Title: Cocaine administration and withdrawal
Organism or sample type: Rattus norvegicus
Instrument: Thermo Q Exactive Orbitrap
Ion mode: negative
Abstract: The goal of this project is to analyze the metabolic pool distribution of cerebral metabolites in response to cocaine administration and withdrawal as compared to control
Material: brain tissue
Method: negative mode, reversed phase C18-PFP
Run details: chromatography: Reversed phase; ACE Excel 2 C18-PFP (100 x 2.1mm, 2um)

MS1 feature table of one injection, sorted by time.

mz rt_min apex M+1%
233.0 0.55 6.4e4 12
269.0 0.59 4.0e5 4
259.0 0.59 2.7e5 8
366.7 0.59 2.3e5 5
117.0 0.59 1.8e5 5
357.0 0.59 1.7e5 10
147.1 0.59 1.5e5 -
454.7 0.59 1.0e5 -
390.7 0.59 9.8e4 -
431.0 0.59 8.5e4 -
87.0 0.59 8.0e4 -
343.0 0.59 6.9e4 -
440.8 0.59 6.1e4 -
133.0 0.59 5.4e4 4
464.6 0.59 4.7e4 -
96.9 0.60 7.4e5 0
171.0 0.60 5.5e5 4
145.0 0.60 4.8e5 -
300.1 0.60 3.5e5 10
292.9 0.60 3.1e5 -
397.9 0.60 2.4e5 29
101.0 0.60 2.2e5 -
495.7 0.60 1.1e5 12
174.0 0.60 1.0e5 -
471.9 0.60 8.3e4 -
176.9 0.60 5.0e4 -
188.1 0.60 9.8e4 -
672.7 0.60 5.6e4 -
336.0 0.60 5.1e4 -
238.0 0.61 1.7e5 3
518.9 0.61 7.2e4 46
420.9 0.61 7.0e4 41
333.1 0.62 2.0e6 9
146.0 0.62 1.1e6 -
140.0 0.62 4.9e5 4
258.0 0.62 2.5e5 -
281.0 0.62 1.1e5 -
157.0 0.62 9.9e4 8
561.8 0.62 9.0e4 -
102.1 0.62 8.9e4 -
604.8 0.62 8.7e4 26
426.9 0.62 8.1e4 18
280.0 0.62 7.6e4 -
132.0 0.62 6.2e4 -
287.0 0.62 6.0e4 -
128.0 0.62 6.0e4 -
241.1 0.62 5.6e4 -
885.8 0.62 5.3e4 -
244.0 0.62 6.3e5 -
470.0 0.62 1.7e5 14
323.1 0.62 1.4e5 -
463.9 0.62 1.3e5 -
329.0 0.62 1.1e5 -
793.8 0.62 8.3e4 -
652.9 0.62 7.5e4 23
656.8 0.62 6.6e4 35
787.9 0.62 6.2e4 -
506.0 0.62 5.3e4 -
548.0 0.62 5.2e4 -
646.9 0.62 4.8e4 -
658.9 0.62 4.6e4 -
195.1 0.63 8.7e5 8
218.0 0.63 3.0e5 8
165.0 0.63 2.9e5 -
469.9 0.63 1.4e5 18
565.0 0.63 1.0e5 27
220.0 0.63 9.8e4 -
541.9 0.63 5.2e4 -
154.0 0.63 4.7e4 -
836.0 0.63 4.5e4 -
135.0 0.64 1.9e5 8
307.1 0.64 5.3e4 -
606.1 0.65 1.1e5 30
302.7 0.65 1.1e5 34
104.1 0.65 1.0e5 -
236.1 0.65 9.8e4 16
131.0 0.65 6.3e4 -
124.0 0.66 5.1e5 7
245.0 0.66 1.4e5 18
183.0 0.66 8.9e4 -
266.9 0.66 8.6e4 -
361.1 0.66 4.6e4 -
292.1 0.66 4.5e4 -
214.0 0.66 8.1e5 7
145.0 0.66 7.9e5 -
305.1 0.66 9.0e4 23
88.1 0.66 8.5e4 -
228.9 0.66 5.7e4 -
283.0 0.66 4.8e4 -
118.0 0.67 2.8e5 -
318.0 0.67 9.6e4 -
393.9 0.67 8.6e4 40
400.9 0.67 6.3e4 -
261.0 0.67 5.0e4 -
325.0 0.68 2.5e5 24
365.2 0.68 1.7e5 -
332.1 0.68 1.6e5 -
298.1 0.68 1.1e5 25
117.0 0.68 8.8e4 -
286.0 0.68 8.6e4 -
435.9 0.68 6.7e4 28
92.0 0.68 6.0e4 -
388.0 0.68 5.2e4 -
331.2 0.68 4.3e4 -
268.0 0.68 4.3e4 -
179.0 0.69 2.1e6 6
186.0 0.69 6.0e5 12
89.0 0.69 4.9e5 11
366.1 0.69 3.9e5 19
359.0 0.69 3.9e5 15
185.0 0.69 2.6e5 -
119.0 0.69 2.3e5 6
161.0 0.69 1.7e5 11
113.0 0.69 1.7e5 12
373.0 0.69 1.5e5 29
101.0 0.69 1.5e5 -
397.0 0.69 9.6e4 24
404.0 0.69 8.9e4 -
93.0 0.69 8.4e4 -
184.1 0.69 8.3e4 -
278.9 0.69 7.1e4 -
149.0 0.69 6.9e4 -
143.0 0.69 6.6e4 -
105.1 0.69 4.9e4 -
380.9 0.69 4.6e4 -
405.0 0.69 4.3e4 -
442.9 0.69 4.3e4 -
344.0 0.69 2.4e5 19
351.1 0.69 1.3e5 25
403.0 0.69 5.6e4 -
262.8 0.69 4.7e4 25
222.0 0.69 4.5e4 -
164.1 0.70 2.9e5 10
308.1 0.70 1.7e5 17
87.0 0.70 1.5e5 -
315.2 0.70 1.0e5 -
353.0 0.70 6.0e4 -
347.0 0.70 4.8e4 35
128.0 0.71 5.5e5 7
376.1 0.71 1.7e5 18
385.0 0.71 5.0e4 -
173.1 0.71 2.5e5 9
357.1 0.71 1.1e5 -
540.7 0.71 6.5e4 -
167.0 0.72 6.0e6 7
502.1 0.72 4.5e4 -
335.0 0.72 1.5e6 13
670.7 0.72 5.0e4 12
91.0 0.73 2.6e6 4
154.0 0.73 5.0e5 8
135.0 0.73 2.5e5 7
670.0 0.73 5.1e4 -
509.0 0.74 4.9e5 21
496.1 0.74 2.4e5 24
161.0 0.74 1.9e5 -
515.1 0.74 1.4e5 19
221.1 0.74 6.5e4 -
341.0 0.75 5.7e5 13
114.0 0.75 4.7e5 6
682.9 0.75 3.9e5 29
166.0 0.77 1.5e5 -
845.0 0.77 5.5e4 30
225.1 0.78 4.8e4 20
316.1 0.78 4.4e4 22
408.0 0.80 4.7e4 14
253.1 0.81 1.3e6 11
507.0 0.81 1.7e5 18
427.0 0.82 1.3e5 19
173.1 0.82 2.0e5 10
677.1 0.83 1.6e5 29
503.0 0.85 1.3e6 19
389.1 0.86 1.7e5 20
116.0 0.87 4.0e5 6
266.1 0.88 8.1e4 13
179.0 0.89 1.6e5 9
151.0 0.91 1.6e5 10
304.0 0.91 1.4e5 13
235.1 0.92 5.8e4 -
665.1 0.95 8.2e5 26
862.0 0.97 1.2e5 42
196.0 0.98 8.2e5 10
393.0 0.98 1.5e5 21
612.1 0.98 6.3e4 30
415.2 0.99 1.3e5 17
665.0 1.02 6.7e5 27
283.1 1.02 7.9e4 10
867.1 1.02 4.7e4 41
201.1 1.02 4.8e4 12
305.0 1.03 4.3e4 16
181.0 1.05 1.8e5 8
363.0 1.05 4.6e4 17
192.0 1.07 4.0e5 11
147.1 1.07 8.1e4 -
148.0 1.08 3.0e5 9
151.0 1.08 4.6e5 11
979.1 1.09 1.5e5 34
349.2 1.10 7.0e4 17
357.1 1.10 6.0e4 15
122.0 1.13 5.4e4 6
827.1 1.15 1.3e6 28
